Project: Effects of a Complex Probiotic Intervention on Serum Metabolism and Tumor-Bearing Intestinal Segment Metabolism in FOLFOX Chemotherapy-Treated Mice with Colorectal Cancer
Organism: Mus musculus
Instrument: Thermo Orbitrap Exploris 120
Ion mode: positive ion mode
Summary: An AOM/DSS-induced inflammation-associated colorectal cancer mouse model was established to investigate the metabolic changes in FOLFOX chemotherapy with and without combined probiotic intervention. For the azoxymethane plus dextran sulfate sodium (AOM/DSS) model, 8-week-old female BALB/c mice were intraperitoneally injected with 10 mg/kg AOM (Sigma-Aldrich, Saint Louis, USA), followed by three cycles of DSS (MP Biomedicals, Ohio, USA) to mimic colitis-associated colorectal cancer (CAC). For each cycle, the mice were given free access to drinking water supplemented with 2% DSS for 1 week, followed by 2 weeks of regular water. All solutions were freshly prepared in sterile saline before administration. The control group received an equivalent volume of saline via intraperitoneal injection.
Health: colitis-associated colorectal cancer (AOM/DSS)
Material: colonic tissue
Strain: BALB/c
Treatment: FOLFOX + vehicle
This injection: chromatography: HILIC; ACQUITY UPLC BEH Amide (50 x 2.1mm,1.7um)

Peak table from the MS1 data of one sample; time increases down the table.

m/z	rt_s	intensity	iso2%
364.342	14	6.5e5	-
351.017	14	8.8e5	-
846.754	15	1.5e6	-
926.815	15	1.1e6	-
928.831	15	8.8e5	-
848.769	16	2.3e6	-
445.367	16	1.8e6	-
423.325	16	1.6e6	-
340.231	17	2.5e6	-
482.404	17	2.0e6	-
361.273	17	1.6e6	-
438.378	17	1.6e6	-
226.180	17	1.4e6	-
424.362	17	1.3e6	-
279.231	17	1.3e6	-
369.349	17	1.0e6	-
380.336	17	9.1e5	-
452.394	17	7.6e5	-
526.431	18	2.3e6	-
256.227	18	2.2e6	-
193.158	18	1.8e6	-
175.148	18	1.6e6	-
211.169	18	1.5e6	-
310.222	18	1.5e6	-
384.258	18	1.1e6	-
312.253	18	8.9e5	-
634.452	18	1.3e6	-
844.523	18	9.4e5	-
740.521	19	2.6e6	-
766.536	19	2.3e6	-
822.537	19	2.2e6	-
742.535	19	2.1e6	-
718.574	19	2.1e6	-
720.552	19	2.1e6	-
772.525	19	1.5e6	-
728.557	19	1.1e6	-
702.541	19	1.0e6	-
754.575	19	1.0e6	-
794.568	19	9.7e5	-
718.536	19	9.6e5	-
704.522	19	6.4e5	-
778.535	19	5.0e5	-
829.552	19	4.7e5	-
716.521	20	1.5e6	-
181.028	20	9.5e5	-
770.509	20	7.8e5	-
826.564	20	6.5e5	-
273.167	20	1.6e6	-
172.063	20	9.1e5	-
467.276	20	8.7e5	-
140.002	20	6.4e5	-
140.118	20	5.8e5	-
905.833	20	4.7e5	-
158.165	20	4.4e5	-
878.811	20	3.6e5	-
104.992	20	2.2e5	-
83.060	21	2.3e6	-
332.331	21	8.4e5	-
317.193	21	8.2e5	-
186.149	21	6.8e5	-
507.269	21	5.5e5	-
333.167	21	3.6e5	-
137.046	21	3.0e5	-
895.714	21	2.6e5	-
273.253	21	2.5e5	-
418.176	21	2.2e5	-
217.191	21	2.1e5	-
437.373	21	1.3e6	-
275.125	21	9.0e5	-
250.178	21	7.7e5	-
215.125	21	6.5e5	-
194.115	21	5.2e5	-
565.365	21	4.8e5	-
459.355	21	4.2e5	-
812.543	21	3.6e5	-
517.367	21	3.5e5	-
923.744	21	3.3e5	-
921.729	21	2.6e5	-
266.151	21	2.5e5	-
251.139	21	2.4e5	-
244.169	21	2.2e5	-
860.542	21	2.2e5	-
217.154	22	1.5e6	-
303.177	22	1.5e6	-
237.123	22	1.5e6	-
196.097	22	1.5e6	-
221.095	22	1.4e6	-
356.264	22	1.2e6	-
136.062	22	1.0e6	-
193.143	22	1.0e6	-
235.090	22	9.3e5	-
403.293	22	7.9e5	-
349.273	22	6.7e5	-
319.151	22	6.5e5	-
337.273	22	5.4e5	-
171.091	22	4.9e5	-
126.102	22	4.6e5	-
88.050	22	4.4e5	-
216.196	22	3.9e5	-
302.207	22	3.9e5	-
409.342	22	3.8e5	-
339.237	22	3.8e5	-
155.106	22	3.8e5	-
99.055	22	3.5e5	-
112.050	22	3.5e5	-
426.370	22	3.3e5	-
90.091	22	3.3e5	-
109.101	22	3.2e5	-
423.358	22	3.1e5	-
385.274	22	3.0e5	-
242.175	22	2.8e5	-
113.046	22	2.6e5	-
395.326	22	2.5e5	-
145.076	22	2.2e5	-
168.065	22	2.0e5	-
199.169	22	2.0e5	-
113.071	22	1.8e5	-
440.337	23	2.7e6	-
298.222	23	2.4e6	-
255.065	23	2.3e6	-
231.058	23	2.2e6	-
169.076	23	1.8e6	-
179.128	23	1.6e6	-
246.069	23	1.3e6	-
261.110	23	1.3e6	-
247.053	23	1.3e6	-
114.091	23	1.2e6	-
367.295	23	1.1e6	-
161.071	23	1.1e6	-
137.071	23	1.0e6	-
247.165	23	1.0e6	-
201.109	23	8.8e5	-
353.280	23	8.4e5	-
285.075	23	7.5e5	-
265.121	23	6.9e5	-
252.157	23	5.8e5	-
321.242	23	5.4e5	-
316.223	23	5.3e5	-
171.055	23	5.1e5	-
190.050	23	5.1e5	-
103.075	23	4.8e5	-
196.154	23	4.7e5	-
72.081	23	4.3e5	-
174.078	23	4.0e5	-
229.191	23	3.4e5	-
414.373	23	3.4e5	-
228.159	23	2.8e5	-
210.148	23	2.8e5	-
400.290	23	2.8e5	-
240.196	23	2.7e5	-
288.253	23	2.2e5	-
100.112	23	2.2e5	-
159.091	23	2.1e5	-
161.117	23	1.7e5	-
125.071	23	2.6e6	-
171.138	23	2.2e6	-
289.162	23	1.7e6	-
342.248	23	1.5e6	-
187.144	23	1.3e6	-
261.069	23	1.2e6	-
158.060	23	1.2e6	-
534.345	23	8.9e5	-
415.280	23	8.8e5	-
468.369	23	8.5e5	-
325.222	23	8.4e5	-
205.060	23	8.2e5	-
129.102	23	8.1e5	-
314.217	23	7.7e5	-
275.233	23	6.2e5	-
257.222	23	6.0e5	-
347.230	23	5.9e5	-
428.285	23	5.0e5	-
195.138	23	5.0e5	-
158.117	23	4.9e5	-
157.076	23	4.9e5	-
117.102	23	3.3e5	-
174.055	23	3.3e5	-
148.039	23	3.1e5	-
198.149	23	2.9e5	-
124.087	23	2.8e5	-
147.101	23	2.7e5	-
308.221	23	2.6e5	-
292.227	23	2.4e5	-
187.050	23	2.4e5	-
244.263	23	1.8e5	-
253.118	24	2.1e6	-
134.081	24	2.1e6	-
254.196	24	1.9e6	-
312.238	24	1.8e6	-
311.233	24	1.6e6	-
204.065	24	1.6e6	-
328.232	24	1.5e6	-
165.112	24	1.2e6	-
270.191	24	1.2e6	-
247.094	24	1.1e6	-
227.211	24	1.1e6	-
270.217	24	1.0e6	-
243.170	24	9.6e5	-
187.094	24	8.7e5	-
226.165	24	8.6e5	-
305.136	24	8.4e5	-
295.129	24	8.0e5	-
110.060	24	5.6e5	-
386.275	24	5.1e5	-
122.071	24	4.1e5	-
220.108	24	1.7e5	-
253.164	25	2.7e6	-
792.576	25	2.2e6	-
279.231	25	1.9e6	-
788.543	25	1.8e6	-
150.055	25	1.7e6	-
577.519	25	1.5e6	-
162.055	25	1.2e6	-
771.514	25	1.2e6	-
182.081	25	1.2e6	-
219.134	25	8.7e5	-
444.383	25	7.8e5	-
311.206	25	7.5e5	-
372.260	25	7.4e5	-
816.576	25	5.9e5	-
174.149	25	4.7e5	-
286.180	25	4.5e5	-
100.076	25	4.1e5	-
383.290	25	4.0e5	-
793.500	25	3.5e5	-
288.290	25	1.5e6	-
368.261	25	1.4e6	-
345.265	25	9.9e5	-
256.263	25	9.6e5	-
275.147	25	9.1e5	-
416.285	25	9.0e5	-
360.254	25	5.8e5	-
317.285	25	5.6e5	-
562.379	25	5.5e5	-
291.121	25	5.3e5	-
297.191	25	4.3e5	-
800.549	25	3.0e5	-
199.180	25	2.2e5	-
482.330	26	1.1e6	-
89.071	26	9.5e5	-
778.573	26	8.4e5	-
362.326	26	8.4e5	-
260.165	26	7.9e5	-
460.311	26	7.6e5	-
780.588	26	7.4e5	-
74.060	26	5.3e5	-
263.200	26	5.1e5	-
314.207	26	4.5e5	-
495.320	26	3.2e5	-
496.420	26	3.0e5	-
449.266	26	2.7e5	-
540.446	26	2.6e5	-
452.394	26	2.0e5	-
614.483	26	1.7e5	-
768.553	27	2.3e6	-
796.583	27	1.6e6	-
286.310	27	1.5e6	-
368.352	27	6.8e5	-
722.553	27	6.5e5	-
794.563	27	5.8e5	-
738.529	27	5.7e5	-
395.108	27	4.4e5	-
235.077	27	4.3e5	-
177.112	27	4.1e5	-
358.243	27	4.0e5	-
548.325	27	4.0e5	-
579.316	27	3.4e5	-
606.406	27	3.4e5	-
232.191	27	3.4e5	-
407.255	27	3.0e5	-
206.066	27	2.5e5	-
143.081	27	2.2e5	-
246.242	27	2.5e6	-
173.078	27	2.4e6	-
175.107	27	1.5e6	-
124.052	27	1.5e6	-
168.123	27	1.2e6	-
770.566	27	1.1e6	-
279.137	27	1.0e6	-
746.567	27	1.0e6	-
342.336	27	9.9e5	-
218.092	27	9.9e5	-
301.119	27	9.3e5	-
89.060	27	9.1e5	-
437.302	27	8.2e5	-
149.074	27	7.1e5	-
128.084	27	6.9e5	-
336.167	27	6.0e5	-
773.587	27	5.7e5	-
133.086	27	5.5e5	-
80.049	27	4.8e5	-
189.052	27	4.6e5	-
402.269	27	3.4e5	-
537.260	27	3.2e5	-
126.074	27	2.7e5	-
650.437	27	2.7e5	-
191.102	28	2.4e6	-
744.553	28	1.9e6	-
118.086	28	5.2e5	-
446.295	28	3.5e5	-
548.363	28	3.1e5	-
392.279	28	2.9e5	-
208.154	28	2.6e5	-
305.157	29	7.8e5	-
321.130	29	7.7e5	-
411.287	29	6.1e5	-
109.059	29	4.4e5	-
238.164	29	3.9e5	-
156.102	29	3.8e5	-
286.140	29	2.7e5	-
318.148	29	2.4e5	-
456.345	29	2.3e5	-
310.310	29	1.5e6	-
130.086	29	8.6e5	-
136.062	29	7.2e5	-
375.214	29	6.8e5	-
349.208	29	5.7e5	-
304.150	29	5.1e5	-
206.138	29	4.1e5	-
81.045	29	4.1e5	-
513.317	29	3.7e5	-
178.971	29	3.5e5	-
162.998	29	2.8e5	-
104.992	29	2.7e5	-
135.044	29	2.5e5	-
482.360	29	2.1e5	-
446.975	29	2.0e5	-
124.024	29	1.7e5	-
550.340	30	2.1e6	-
218.211	30	1.7e6	-
227.175	30	1.5e6	-
214.155	30	1.1e6	-
335.221	30	1.1e6	-
323.069	30	9.1e5	-
327.201	30	8.5e5	-
470.383	30	7.8e5	-
352.248	30	7.1e5	-
246.152	30	6.5e5	-
250.956	30	6.3e5	-
391.187	30	6.1e5	-
234.982	30	5.6e5	-
462.949	30	4.4e5	-
235.129	30	4.1e5	-
113.071	30	4.1e5	-
365.157	30	3.4e5	-
154.122	30	3.2e5	-
478.924	30	3.0e5	-
382.295	30	2.7e5	-
314.305	30	2.6e5	-
266.930	30	2.4e5	-
299.200	30	2.2e5	-
337.237	30	2.2e5	-
163.123	30	2.1e5	-
288.253	30	1.9e5	-
170.071	30	1.8e5	-
490.322	30	1.7e5	-
578.372	30	1.7e5	-
380.279	31	1.7e6	-
317.211	31	1.0e6	-
581.239	31	9.1e5	-
229.154	31	5.9e5	-
205.118	31	4.6e5	-
252.268	31	2.7e5	-
349.184	31	1.9e5	-
298.274	31	2.1e6	-
390.264	31	1.4e6	-
280.263	31	9.2e5	-
286.274	31	4.2e5	-
409.183	31	2.9e5	-
371.227	31	2.2e5	-
320.269	31	2.0e5	-
165.051	32	1.3e6	-
181.028	32	8.0e5	-
296.135	32	6.8e5	-
122.081	32	5.3e5	-
149.071	32	5.0e5	-
350.087	32	4.7e5	-
97.039	32	4.0e5	-
70.029	32	2.9e5	-
183.061	32	2.7e5	-
381.263	32	2.6e5	-
453.369	32	2.5e5	-
120.102	32	2.3e5	-
416.285	32	2.2e5	-
529.293	32	2.0e5	-
199.999	32	1.9e5	-
370.258	33	2.6e6	-
187.107	33	2.6e6	-
811.666	33	1.8e6	-
88.112	33	1.6e6	-
110.071	33	1.4e6	-
146.060	33	1.1e6	-
353.232	33	1.0e6	-
515.314	33	1.0e6	-
86.952	33	9.3e5	-
716.565	33	9.3e5	-
116.070	33	8.0e5	-
85.076	33	7.3e5	-
86.060	33	6.9e5	-
140.002	33	6.4e5	-
